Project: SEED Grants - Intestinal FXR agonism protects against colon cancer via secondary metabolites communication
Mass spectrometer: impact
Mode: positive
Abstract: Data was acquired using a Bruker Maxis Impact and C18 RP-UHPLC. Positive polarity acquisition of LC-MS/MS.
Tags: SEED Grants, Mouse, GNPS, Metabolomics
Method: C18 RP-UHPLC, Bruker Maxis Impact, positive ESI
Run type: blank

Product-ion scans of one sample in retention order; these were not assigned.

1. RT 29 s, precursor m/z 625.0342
#m/z;intensité
623.0312;3147
622.0294;10000
558.0142;463
541.0089;412
540.0065;1333
477.9902;520

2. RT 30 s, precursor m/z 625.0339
#m/z;intensité
623.0317;3276
622.0291;10000
558.0177;514
540.0076;1394
477.9912;701
393.9700;413

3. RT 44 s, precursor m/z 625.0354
#m/z;intensité
623.0320;3650
622.0294;10000
558.0175;504
541.0103;558
540.0062;1304
477.9886;526

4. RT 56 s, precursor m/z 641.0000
#m/z;intensité
602.0197;10000
557.7823;4604
540.9317;3721
471.3588;3813
395.8763;3906
380.8564;3721
291.1484;3674
284.9233;5210
178.1226;3999

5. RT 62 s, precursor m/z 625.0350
#m/z;intensité
623.0322;3525
622.0283;10000
558.0159;489
540.0068;1240
477.9898;593

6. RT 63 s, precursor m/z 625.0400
#m/z;intensité
623.0317;3337
622.0287;10000
558.0179;457
540.0053;1409
477.9908;676

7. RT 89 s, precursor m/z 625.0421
#m/z;intensité
623.0317;3496
622.0292;10000
558.0187;579
541.0075;417
540.0059;1453
477.9891;659
475.9936;527
393.9713;444

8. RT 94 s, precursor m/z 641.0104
#m/z;intensité
622.0186;3376
602.0322;10000
567.1985;3679
549.0106;3767
545.5629;5586
477.3932;4631
476.8896;3767
414.9554;3420
350.9456;4155
324.9105;3635

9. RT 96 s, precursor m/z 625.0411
#m/z;intensité
623.0327;3555
622.0284;10000
558.0181;505
540.0066;1250
477.9904;532

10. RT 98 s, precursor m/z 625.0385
#m/z;intensité
623.0326;3296
622.0287;10000
558.0152;506
540.0058;1432
477.9917;585

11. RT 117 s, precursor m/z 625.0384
#m/z;intensité
623.0312;3506
622.0287;10000
540.0067;1368
477.9894;478

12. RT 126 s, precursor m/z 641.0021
#m/z;intensité
622.0162;4700
602.0194;10000
583.9797;3774
582.0021;3252
558.0146;4377
517.5772;4097
509.1129;3694
479.8449;4578
460.9335;3855
453.9272;5103
432.8497;3413
407.8073;3293
268.9230;4177
214.0065;4858
149.0069;3132
147.0019;4258

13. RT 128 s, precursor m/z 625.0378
#m/z;intensité
623.0321;3962
622.0291;10000
558.0159;476
541.0098;491
540.0063;1420
477.9885;636

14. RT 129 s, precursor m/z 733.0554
#m/z;intensité
657.9760;1161
645.0045;1212
644.0103;5503
623.0349;3220
622.0251;10000
602.0258;1818
558.0266;1288
523.4100;1212
430.9764;1477
377.0186;4407
342.9120;1389
322.9597;1338
308.0051;1161
289.9225;1174
175.0420;1604
167.0209;2878
149.0074;2462
131.0006;3347

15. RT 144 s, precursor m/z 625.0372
#m/z;intensité
623.0323;3591
622.0290;10000
558.0172;546
541.0078;446
540.0074;1349
477.9893;494
393.9692;453

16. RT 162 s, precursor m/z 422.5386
#m/z;intensité
411.9811;6055
356.2224;4065
352.9482;3455
330.9966;3416
290.9428;3130
262.9713;4268
239.9207;3293
214.9379;4065
211.0637;3901
174.1104;3416
167.0206;5854
149.0112;10000
131.0004;7803
112.9909;4106
84.0807;3455

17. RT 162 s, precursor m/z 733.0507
#m/z;intensité
654.1239;1028
644.0580;1295
644.0101;2891
623.0421;1425
622.0364;10000
602.0241;3564
540.0239;1199
443.7433;1006
390.9282;1199
386.0267;2120
379.0244;1735
377.0111;1584
356.2067;964
318.9946;1456
271.2231;1221
171.0198;1659
167.0256;3105
149.0113;4507

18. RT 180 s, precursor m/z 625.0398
#m/z;intensité
623.0319;3384
622.0289;10000
558.0164;439
540.0053;1461
477.9908;644

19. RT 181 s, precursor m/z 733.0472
#m/z;intensité
729.9344;558
644.0161;3513
641.0093;837
623.0305;1244
622.0307;10000
602.0322;1687
479.8883;564
415.0473;656
386.0190;844
377.0175;941
348.4260;965
340.9705;643
326.9678;674
319.3851;789
167.0274;947
149.0121;1560
131.0018;1098
115.0410;759

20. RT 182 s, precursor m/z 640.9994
#m/z;intensité
618.0062;2969
602.0248;10000
538.0258;2798
521.9790;3618
495.0160;3618
462.9997;2729
438.8909;2627
438.6636;2866
424.9027;3960
417.9763;2900
407.0463;3721
393.9673;3174
359.0078;3037
338.9604;2661
263.0484;3242
222.0077;3789

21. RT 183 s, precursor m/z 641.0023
#m/z;intensité
602.0182;10000
543.2548;1147
516.0320;1230
502.9375;1217
474.8385;1147
442.0457;1412
424.9984;1119
423.4781;1469
395.7750;1315
312.7649;1315
294.0074;1259

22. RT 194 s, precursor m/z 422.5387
#m/z;intensité
402.9856;2832
347.9298;2651
302.8943;3916
295.0030;4158
269.9427;3613
268.9244;3313
266.9539;4006
247.9895;2922
234.0061;2771
204.9699;2620
203.0031;2832
191.9578;4458
185.0326;3464
181.0959;3042
167.0246;6748
149.0110;10000
131.0013;5273
98.9737;3916

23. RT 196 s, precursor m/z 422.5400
#m/z;intensité
413.9786;5034
393.9712;3535
361.2003;2644
351.9479;2708
331.9591;2866
314.9633;2612
310.0060;2993
305.0712;2644
297.9482;3152
289.9451;2676
270.9780;2739
267.9547;3503
194.0322;3345
176.9647;2676
149.0115;10000
136.0991;5034
131.0014;2708
112.9918;4268

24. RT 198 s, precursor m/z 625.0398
#m/z;intensité
623.0316;3423
622.0287;10000
558.0139;456
540.0044;1299
477.9875;422

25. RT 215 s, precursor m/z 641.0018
#m/z;intensité
623.0124;2291
602.0264;10000
593.7996;2964
552.2670;1968
452.9013;2153
444.8803;2130
442.1636;2384
407.3949;2661
396.9550;2268
395.9846;2361
395.0862;2338
352.9337;2291
348.0265;1921
307.0522;1991
296.9809;2477
275.0257;2871
176.0405;3125
175.0435;2593

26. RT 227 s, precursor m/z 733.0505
#m/z;intensité
681.1451;620
644.0191;1312
623.0362;992
622.0300;10000
603.9150;712
602.0194;1423
539.9342;627
525.2346;620
454.8033;698
432.0270;901
377.0156;1815
376.6544;705
374.0594;751
313.0076;620
238.9601;770
167.0200;2649
149.0127;868
131.0006;601

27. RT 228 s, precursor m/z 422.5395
#m/z;intensité
415.9608;4526
395.2974;3906
350.0248;3577
334.9578;3577
331.0026;3723
326.9428;4233
312.9534;3613
289.9412;4197
277.9554;4197
267.9389;3467
247.0889;3613
222.9810;4233
204.0431;4014
185.0325;5474
177.0514;3467
167.0216;10000
149.0133;5986
112.9906;4233

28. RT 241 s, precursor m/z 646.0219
#m/z;intensité
644.0143;10000
622.0337;1531
501.9681;430
480.8583;410
468.0226;522
455.8671;507
428.8684;507
420.9332;501
404.9097;435
337.0937;430
333.3630;614
280.8944;440
242.9480;471
218.1328;456
201.0196;532
190.9810;537
140.0665;563
112.0756;476

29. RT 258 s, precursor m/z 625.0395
#m/z;intensité
623.0322;3540
622.0287;10000
558.0167;502
540.0064;1398
477.9891;585

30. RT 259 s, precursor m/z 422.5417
#m/z;intensité
349.0199;2081
331.0058;1953
317.9103;1910
289.9201;2146
288.9816;2554
280.9332;2683
272.9313;1996
270.9744;2231
269.0197;2253
260.9499;2274
245.9327;1996
230.0865;2510
197.9924;1953
186.9633;1996
167.0212;4744
149.0107;10000
130.9998;3713
117.0393;2061

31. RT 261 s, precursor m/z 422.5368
#m/z;intensité
413.0349;1744
393.9669;3989
355.9510;1713
330.9518;1777
309.0569;2117
295.0042;1697
289.9338;1599
284.9931;1534
278.9597;1680
269.9360;1615
247.9289;2439
216.8611;1664
167.0229;3909
157.0453;1697
149.0107;10000
131.0018;3699
105.9974;2133
98.9763;1583

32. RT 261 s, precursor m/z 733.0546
#m/z;intensité
644.0062;634
622.0284;10000
602.0333;1006
594.0521;571
577.6597;680
538.9006;577
527.5866;840
526.0228;606
476.0260;743
386.0115;663
377.0235;748
325.1447;692
185.0333;840
167.0232;1891
149.0110;1212
131.0014;863
115.0372;594
98.9836;594

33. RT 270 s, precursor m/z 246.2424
#m/z;intensité
246.2441;10000
229.2316;795
228.2289;1847
212.9129;592
202.1205;579
200.0425;730
193.0004;519
185.9279;736
184.9476;690
184.1704;526
184.0233;789
183.0192;612
159.9333;875
155.0298;645
149.0165;789
133.0359;592
109.9907;572
102.0939;645

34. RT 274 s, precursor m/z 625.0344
#m/z;intensité
623.0312;3127
622.0288;10000
558.0189;473
540.0067;1240
477.9899;564

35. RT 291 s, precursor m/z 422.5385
#m/z;intensité
415.9740;2061
413.9768;3289
331.9582;2401
312.9865;3328
292.9854;2023
289.9433;1967
286.9475;2079
279.9803;2041
263.0544;1929
256.9336;1720
246.9392;2268
240.9453;1871
167.0222;3857
159.9826;1796
150.0168;1833
149.0107;7485
131.0014;10000
120.9745;1815

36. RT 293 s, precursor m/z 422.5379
#m/z;intensité
420.2288;2598
331.9554;4807
329.0975;2430
313.9414;3206
296.9695;3867
290.9261;2708
275.0798;2651
254.9249;5552
247.9292;2625
210.9909;2681
206.9607;2430
191.0376;3315
179.9825;2761
175.9982;2983
167.0201;7319
149.0100;10000
130.9993;7153
112.9865;2458

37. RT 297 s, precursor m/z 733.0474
#m/z;intensité
694.0151;1141
675.9763;1833
658.0053;992
644.0205;1048
623.0336;1113
622.0300;10000
602.0111;2488
582.0359;1338
546.1957;926
381.9078;936
377.0184;3303
343.9538;945
298.1175;954
285.0002;908
270.2055;945
169.0909;917
167.0206;2189
130.9994;2068

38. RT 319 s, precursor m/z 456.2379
#m/z;intensité
184.1048;1004
183.1022;10000
182.0965;1078

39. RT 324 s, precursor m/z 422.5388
#m/z;intensité
393.9620;2822
387.0806;2854
371.9642;2673
352.6516;2974
351.9724;3154
326.9219;3003
291.2329;3933
256.9656;5317
244.0414;2703
226.9389;2703
206.9212;2673
193.0367;3064
184.9517;2854
174.9925;2732
167.0219;10000
131.0016;3994
126.9524;3542
112.9949;4114

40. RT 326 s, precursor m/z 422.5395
#m/z;intensité
413.9796;8506
393.9850;9072
331.2090;5205
329.0359;6909
297.9919;5205
270.9412;5103
252.9384;6699
252.8290;5259
242.1154;5620
238.9822;6445
222.9352;5566
204.8874;5771
203.0083;5410
177.0375;5669
167.0245;8970
132.9358;5410
131.0012;10000
112.9895;5928

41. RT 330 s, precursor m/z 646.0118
#m/z;intensité
644.0131;10000
643.9261;634
560.9772;720
545.3105;591
529.3077;822
522.0116;1052
464.8413;598
455.9902;598
443.0151;598
439.1968;555
382.9350;641
342.7949;800
307.9114;583
267.9956;714
241.0002;569
240.0346;634
237.0472;576
141.0662;583

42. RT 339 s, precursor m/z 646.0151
#m/z;intensité
646.0112;1324
644.0115;10000
548.8490;590
535.2828;754
527.9490;767
520.9999;708
491.4416;629
479.1306;682
437.4912;570
418.9000;551
415.0572;787
381.1192;570
332.9877;551
290.0312;879
278.0041;688
181.0641;748
115.9640;662
85.0421;629

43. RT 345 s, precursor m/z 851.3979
#m/z;intensité
837.2028;629
828.0229;797
682.4049;775
632.0168;677
508.2563;607
473.0894;602
438.1924;2888
437.1925;10000
253.0972;629
243.1426;688
230.1514;645
201.1153;645
197.1227;629
185.0572;640
155.1149;948
136.0757;1757
129.1005;1284
118.9614;602

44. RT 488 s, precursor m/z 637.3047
#m/z;intensité
637.3083;2839
583.2495;657
582.2464;3677
581.2410;10000
526.1832;1898
525.1834;4985
469.1182;1012
394.0962;434
393.0864;5225
338.0268;653
337.0241;3574
239.0447;586
147.1154;1826

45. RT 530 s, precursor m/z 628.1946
#m/z;intensité
429.0900;1310
373.0806;2146
371.0989;1997
360.0371;1176
359.0253;3450
357.0720;1020
356.0663;2231
355.0702;10000
300.0683;1622
299.0611;9180
291.1371;857
287.0106;1020
285.0091;2671
281.0522;2118
227.0205;843
225.0441;3193
223.0631;5454
167.0576;1608

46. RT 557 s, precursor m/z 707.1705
#m/z;intensité
707.1698;10000
373.0939;489
372.0957;633
361.0208;1060
360.0304;468
358.0705;583
357.0689;1484
356.0678;654
355.0669;1438
301.0529;703
300.0594;929
299.0652;1249
297.0801;699
226.0555;616
225.0564;1007
223.0633;580
190.9037;432
189.0715;432

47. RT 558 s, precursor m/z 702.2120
#m/z;intensité
430.0949;1440
429.0887;1372
375.0740;1273
372.0972;1217
371.0992;4673
359.0282;4346
357.0719;1749
356.0694;4583
355.0695;10000
303.0218;1174
301.0682;1085
300.0703;1483
299.0624;5254
285.0172;2147
224.0636;1174
223.0619;5527
167.0549;1338
149.0472;1170

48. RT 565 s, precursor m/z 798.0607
#m/z;intensité
795.5396;4399
765.4886;4851
737.4779;4351
729.0217;4800
707.4561;4851
650.4073;4600
621.4154;6899
563.3619;10000
531.3123;4551
505.3414;9648
475.2889;8750
446.7151;6401
389.2532;6050
371.2431;4851
359.2028;6250
314.2009;4299
233.1817;4700
211.2072;4800

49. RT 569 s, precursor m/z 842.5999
#m/z;intensité
735.4778;2776
711.4470;2664
679.4648;4221
621.4100;7080
563.3868;3257
563.3495;3342
506.3333;3655
505.3377;7622
503.3055;3484
447.2960;9292
445.2863;3003
389.2472;10000
387.7375;3428
349.2629;2776
331.2180;2974
206.1356;2832
197.1138;3513
175.1343;4929

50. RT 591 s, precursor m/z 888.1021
#m/z;intensité
888.1003;10000
853.5924;743
795.5658;656
765.4942;1259
738.4973;638
737.4858;989
649.3919;720
591.3698;720
563.3771;690
533.3262;1071
505.3310;626
389.7667;708
389.2555;720
384.7417;1498
284.8130;714
224.1561;620
163.0348;603
150.0171;679

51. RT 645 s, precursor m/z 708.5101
#m/z;intensité
706.4907;739
665.4559;513
664.4527;2056
663.4531;6377
609.4003;766
608.3929;4639
607.3910;6738
553.3419;695
552.3317;3381
551.3287;10000
497.2700;445
496.2689;2668
495.2660;8247
439.2044;2104
383.1376;420

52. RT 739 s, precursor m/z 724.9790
#m/z;intensité
713.9546;560
711.9575;1157
704.9625;443
703.9567;4094
702.9650;1432
701.9618;10000
685.9485;627
683.9526;2494
681.9559;1699
663.9393;531
637.9447;522
602.0184;914
582.0196;1215

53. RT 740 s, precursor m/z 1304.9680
#m/z;intensité
1304.9718;2115
713.9564;442
711.9597;1238
704.9573;432
703.9584;4119
702.9648;1494
701.9595;10000
685.9498;771
683.9526;1908

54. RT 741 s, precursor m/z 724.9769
#m/z;intensité
713.9517;1131
712.9786;412
711.9596;1798
703.9582;5044
702.9644;1602
701.9606;10000
685.9477;511
684.9523;616
683.9490;3032
681.9551;1779
637.9442;552
602.0200;770
582.0201;1285

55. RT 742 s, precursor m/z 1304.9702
#m/z;intensité
1304.9729;1968
713.9500;508
711.9595;1019
704.9637;488
703.9595;4041
702.9630;1440
701.9606;10000
685.9528;800
683.9457;1746
